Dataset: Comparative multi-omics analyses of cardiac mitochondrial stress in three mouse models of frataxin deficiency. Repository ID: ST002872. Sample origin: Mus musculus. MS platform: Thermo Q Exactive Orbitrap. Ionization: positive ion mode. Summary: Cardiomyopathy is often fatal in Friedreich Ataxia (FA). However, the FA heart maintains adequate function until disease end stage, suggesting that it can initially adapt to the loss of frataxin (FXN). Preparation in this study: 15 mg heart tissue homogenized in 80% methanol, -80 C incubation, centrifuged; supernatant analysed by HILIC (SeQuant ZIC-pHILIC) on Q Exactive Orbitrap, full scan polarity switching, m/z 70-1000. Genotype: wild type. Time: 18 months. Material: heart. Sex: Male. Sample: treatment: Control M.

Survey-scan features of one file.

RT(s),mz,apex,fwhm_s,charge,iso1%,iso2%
368,259.190,3.6e4,65,-,-,-
369,384.071,2.6e5,15,-,-,-
369,368.094,1.0e5,16,-,-,-
369,327.067,9.0e4,15,1,20,-
369,189.123,5.8e4,15,-,-,-
369,215.139,5.0e4,18,-,-,-
369,357.213,4.8e4,16,-,-,-
369,174.076,4.4e4,41,-,-,-
369,425.048,3.7e4,14,-,-,-
369,234.133,3.3e4,11,-,-,-
369,239.128,3.3e4,41,-,-,-
369,587.114,3.1e4,9,-,-,-
371,374.265,5.7e4,11,-,-,-
371,220.133,4.9e4,9,-,-,-
371,199.108,4.4e4,24,-,-,-
371,154.097,3.1e4,10,-,-,-
372,232.049,2.4e5,13,-,-,-
372,175.045,1.8e5,13,-,-,-
372,225.029,1.4e5,44,-,-,-
372,70.065,1.2e5,6,-,-,-
372,215.158,5.3e4,42,-,-,-
372,197.027,5.1e4,14,-,-,-
372,213.004,3.9e4,10,-,-,-
372,834.238,3.8e4,13,-,-,-
372,163.075,3.5e4,10,-,-,-
373,469.302,2.3e5,11,1,22,-
373,207.078,1.6e5,25,-,-,-
373,216.072,1.5e5,13,-,-,-
373,134.060,1.3e5,19,-,-,-
373,191.023,1.1e5,14,-,-,-
373,368.149,9.7e4,13,-,-,-
373,316.187,5.5e4,18,-,-,-
373,107.070,3.9e4,6,-,-,-
373,200.997,3.7e4,6,-,-,-
373,167.055,3.5e4,10,-,-,-
374,318.191,3.3e5,13,1,17,-
374,72.080,1.3e5,11,-,-,-
374,206.027,1.1e5,46,-,-,-
374,242.151,7.8e4,18,-,-,-
374,181.025,6.5e4,8,-,-,-
374,243.161,5.7e4,15,-,-,-
374,125.083,3.8e4,9,-,-,-
374,173.128,3.5e4,10,-,-,-
376,267.111,2.0e5,15,-,-,-
376,182.104,1.1e5,20,-,-,-
376,434.195,1.0e5,15,-,-,-
376,479.284,7.2e4,8,-,-,-
376,239.019,6.9e4,11,-,-,-
376,323.040,6.5e4,11,-,-,-
376,186.995,5.0e4,15,-,-,-
376,292.163,4.8e4,11,-,-,-
376,177.043,3.7e4,11,-,-,-
376,218.069,3.5e4,8,-,-,-
377,229.170,3.5e5,14,-,-,-
377,142.086,1.6e5,18,-,-,-
377,352.171,5.7e4,9,-,-,-
377,286.176,5.7e4,11,-,-,-
377,150.091,5.3e4,28,-,-,-
377,327.122,4.2e4,6,-,-,-
377,287.207,3.4e4,5,-,-,-
377,333.140,3.1e4,11,-,-,-
378,178.072,1.8e5,17,-,-,-
378,263.031,4.3e4,14,-,-,-
379,229.190,6.9e4,8,-,-,-
379,137.039,6.8e4,17,-,-,-
381,181.039,8.9e4,5,-,-,-
381,296.070,5.0e4,13,-,-,-
381,373.322,3.2e4,38,-,-,-
382,138.043,2.2e5,18,-,-,-
382,273.084,1.1e5,12,-,-,-
382,154.072,5.5e4,18,-,-,-
382,168.077,4.6e4,39,-,-,-
382,196.983,3.1e4,10,-,-,-
382,160.061,3.1e4,18,-,-,-
382,119.035,3.1e4,14,-,-,-
383,175.002,3.7e5,17,-,-,-
383,276.040,2.9e5,17,-,-,-
383,295.046,1.8e5,15,-,-,-
383,279.069,1.4e5,13,-,-,-
383,271.002,6.1e4,12,-,-,-
383,196.064,5.5e4,15,-,-,-
383,218.045,4.5e4,21,-,-,-
383,162.128,3.3e4,22,-,-,-
383,126.091,3.1e4,81,-,-,-
383,209.102,3.1e4,9,-,-,-
385,137.040,1.0e5,15,-,-,-
385,137.051,8.8e4,12,-,-,-
385,127.123,7.1e4,18,-,-,-
385,239.050,7.0e4,19,-,-,-
385,160.025,6.9e4,13,-,-,-
385,298.021,6.3e4,14,-,-,-
385,102.034,5.6e4,21,-,-,-
385,137.053,4.6e4,12,-,-,-
385,222.037,4.3e4,10,-,-,-
385,231.084,4.1e4,9,-,-,-
385,112.076,3.9e4,43,-,-,-
385,157.108,3.6e4,23,-,-,-
386,181.010,1.8e5,18,-,-,-
386,195.099,1.6e5,14,-,-,-
386,137.041,9.8e4,13,-,-,-
386,201.057,7.7e4,15,-,-,-
386,371.052,7.0e4,10,-,-,-
386,149.540,4.1e4,10,-,-,-
386,282.043,3.4e4,13,-,-,-
386,134.071,3.3e4,34,-,-,-
386,292.972,3.3e4,10,-,-,-
386,89.115,3.1e4,21,-,-,-
387,102.066,3.7e5,19,-,-,-
387,176.139,6.6e4,15,-,-,-
387,242.064,6.3e4,19,-,-,-
387,279.015,5.6e4,17,-,-,-
387,192.105,3.3e4,10,-,-,-
387,108.081,3.3e4,34,-,-,-
387,98.060,3.2e4,8,-,-,-
387,263.095,3.0e4,17,-,-,-
388,121.040,1.2e5,14,-,-,-
388,191.081,7.8e4,17,-,-,-
388,166.123,7.4e4,33,-,-,-
388,235.013,6.3e4,14,-,-,-
388,121.072,5.0e4,14,-,-,-
388,181.097,3.5e4,78,-,-,-
388,114.070,3.2e4,10,-,-,-
388,215.103,3.2e4,18,-,-,-
390,139.098,1.3e5,14,-,-,-
390,159.008,9.4e4,22,-,-,-
390,122.554,8.7e4,14,-,-,-
390,200.176,4.3e4,14,-,-,-
390,130.543,4.1e4,5,-,-,-
390,164.107,3.8e4,22,-,-,-
391,203.009,7.1e4,21,-,-,-
391,183.073,4.6e4,21,-,-,-
392,225.083,4.1e5,24,1,12,14
392,219.040,3.5e5,19,-,-,-
392,244.089,3.1e5,21,1,12,16
392,178.086,3.0e5,15,1,13,-
392,236.022,2.0e5,21,-,-,-
392,244.035,2.0e5,19,-,-,-
392,181.039,1.3e5,15,-,-,-
392,122.547,9.2e4,17,-,-,-
392,165.114,8.8e4,29,-,-,-
392,111.537,8.3e4,14,-,-,-
392,132.050,5.8e4,13,-,-,-
392,263.041,4.9e4,15,-,-,-
392,204.027,3.2e4,14,-,-,-
392,222.043,3.2e4,26,-,-,-
392,87.092,3.0e4,21,-,-,-
394,260.067,2.1e5,19,-,-,-
394,182.081,1.7e5,17,-,-,-
394,247.063,6.1e4,21,-,-,-
394,406.164,4.8e4,13,-,-,-
394,100.039,4.7e4,27,-,-,-
394,228.058,4.4e4,17,-,-,-
394,202.078,3.4e4,17,-,-,-
394,208.133,3.4e4,24,-,-,-
394,206.037,3.2e4,17,-,-,-
395,217.016,1.0e5,23,-,-,-
395,238.019,6.4e4,21,-,-,-
395,265.139,6.3e4,17,-,-,-
395,205.040,6.3e4,21,-,-,-
395,98.071,4.5e4,15,-,-,-
395,194.996,4.5e4,21,-,-,-
395,123.079,4.4e4,28,-,-,-
395,143.118,4.1e4,40,-,-,-
395,189.062,3.7e4,22,-,-,-
395,83.063,3.1e4,20,-,-,-
396,200.128,3.0e5,29,-,-,-
396,144.095,1.8e5,5,-,-,-
396,220.044,8.3e4,22,-,-,-
396,120.102,7.0e4,17,-,-,-
396,101.107,3.7e4,36,-,-,-
396,112.087,3.4e4,21,-,-,-
396,219.013,3.2e4,21,-,-,-
397,210.149,9.1e4,33,-,-,-
397,258.025,5.5e4,19,-,-,-
397,260.055,4.9e4,22,-,-,-
397,140.070,3.6e4,33,-,-,-
397,143.030,3.5e4,21,-,-,-
399,145.099,1.3e5,14,-,-,-
399,182.058,9.0e4,14,-,-,-
399,225.034,5.9e4,23,-,-,-
399,122.060,4.1e4,37,-,-,-
399,300.035,3.9e4,21,-,-,-
399,304.008,3.8e4,20,-,-,-
399,148.993,3.5e4,27,-,-,-
399,308.279,3.1e4,10,-,-,-
400,112.051,2.3e5,20,-,-,-
400,185.165,1.1e5,41,-,-,-
400,241.011,7.7e4,13,-,-,-
400,201.131,4.2e4,14,-,-,-
400,80.948,4.1e4,6,-,-,-
400,114.062,3.7e4,38,-,-,-
400,152.057,3.5e4,46,-,-,-
401,121.084,3.7e5,5,-,-,-
401,148.060,6.3e4,15,-,-,-
401,140.071,4.5e4,14,-,-,-
401,189.123,4.1e4,11,-,-,-
401,108.068,3.9e4,26,-,-,-
401,379.994,3.9e4,17,-,-,-
401,154.061,3.7e4,31,-,-,-
401,274.140,3.7e4,9,-,-,-
